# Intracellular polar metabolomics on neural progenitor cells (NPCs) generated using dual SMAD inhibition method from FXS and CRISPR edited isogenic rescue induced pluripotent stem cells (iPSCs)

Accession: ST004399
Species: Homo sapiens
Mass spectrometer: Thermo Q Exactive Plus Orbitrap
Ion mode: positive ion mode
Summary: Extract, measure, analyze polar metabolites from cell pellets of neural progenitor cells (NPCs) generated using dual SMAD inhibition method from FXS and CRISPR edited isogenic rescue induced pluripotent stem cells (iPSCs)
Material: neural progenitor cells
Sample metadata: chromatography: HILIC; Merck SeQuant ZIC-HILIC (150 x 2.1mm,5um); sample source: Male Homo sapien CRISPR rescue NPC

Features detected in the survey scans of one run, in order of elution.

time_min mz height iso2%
7.80 82.066 6.9e4 -
7.82 251.124 4.5e5 -
7.82 85.076 3.4e5 -
7.82 166.086 2.9e5 -
7.82 172.097 2.2e5 -
7.82 180.138 1.8e5 -
7.82 198.043 1.5e5 -
7.82 283.075 1.3e5 -
7.82 230.102 1.2e5 -
7.82 136.056 1.1e5 -
7.82 119.060 1.0e5 -
7.82 217.062 9.5e4 -
7.82 401.214 9.3e4 -
7.82 222.076 8.6e4 -
7.82 163.079 7.9e4 -
7.82 257.149 6.3e4 -
7.84 214.067 2.3e5 -
7.84 195.106 2.0e5 -
7.84 180.062 1.7e5 -
7.84 216.087 1.3e5 -
7.84 248.113 1.1e5 -
7.84 381.079 1.1e5 -
7.84 210.076 9.1e4 -
7.84 252.086 9.0e4 -
7.84 359.156 7.9e4 -
7.84 166.123 7.6e4 -
7.84 324.130 6.8e4 -
7.87 230.150 5.7e5 -
7.87 666.131 2.2e5 -
7.87 99.092 2.1e5 -
7.87 202.107 2.1e5 -
7.87 190.097 1.7e5 -
7.87 93.045 1.6e5 -
7.87 154.097 1.6e5 -
7.87 160.097 1.5e5 -
7.87 145.069 1.1e5 -
7.87 232.040 8.9e4 -
7.87 236.112 8.6e4 -
7.87 152.082 8.3e4 -
7.87 189.160 8.1e4 -
7.87 118.065 7.3e4 -
7.89 112.087 5.9e5 -
7.89 178.059 4.7e5 -
7.89 335.094 4.1e5 -
7.89 184.097 3.1e5 -
7.89 192.113 2.6e5 -
7.89 157.074 2.2e5 -
7.89 121.076 1.5e5 -
7.89 196.116 1.3e5 -
7.89 219.134 7.0e4 -
7.91 132.071 3.9e5 -
7.91 176.118 3.6e5 -
7.91 142.050 2.7e5 -
7.91 182.092 1.1e5 -
7.91 226.107 1.0e5 -
7.91 132.061 8.6e4 -
7.91 72.045 6.7e4 -
7.94 132.066 5.9e5 -
7.94 309.129 3.1e5 -
7.94 268.089 3.1e5 -
7.94 111.075 2.5e5 -
7.94 202.097 1.7e5 -
7.94 132.085 1.5e5 -
7.94 251.102 1.1e5 -
7.94 148.087 1.1e5 -
7.96 149.128 1.4e5 -
7.96 217.097 8.2e4 -
7.96 253.147 8.2e4 -
7.99 139.018 5.9e5 -
7.99 89.108 3.0e5 -
7.99 165.051 2.7e5 -
7.99 203.052 2.7e5 -
7.99 213.072 1.4e5 -
7.99 115.050 9.5e4 -
8.01 86.097 6.9e5 -
8.01 144.113 5.2e5 -
8.01 70.066 5.0e5 -
8.01 194.077 3.7e5 -
8.01 264.191 2.9e5 -
8.01 220.108 2.7e5 -
8.01 146.980 2.6e5 -
8.01 172.045 1.3e5 -
8.01 136.048 1.2e5 -
8.01 339.373 1.2e5 -
8.01 250.118 1.1e5 -
8.01 131.082 1.1e5 -
8.01 181.028 9.7e4 -
8.01 174.103 9.0e4 -
8.01 164.128 8.7e4 -
8.01 136.097 6.6e4 -
8.03 159.113 4.4e5 -
8.03 151.086 3.5e5 -
8.03 225.144 2.3e5 -
8.03 179.118 2.2e5 -
8.03 768.122 2.1e5 -
8.03 247.106 1.7e5 -
8.03 222.123 1.2e5 -
8.03 170.033 1.2e5 -
8.03 284.079 1.1e5 -
8.03 252.192 8.2e4 -
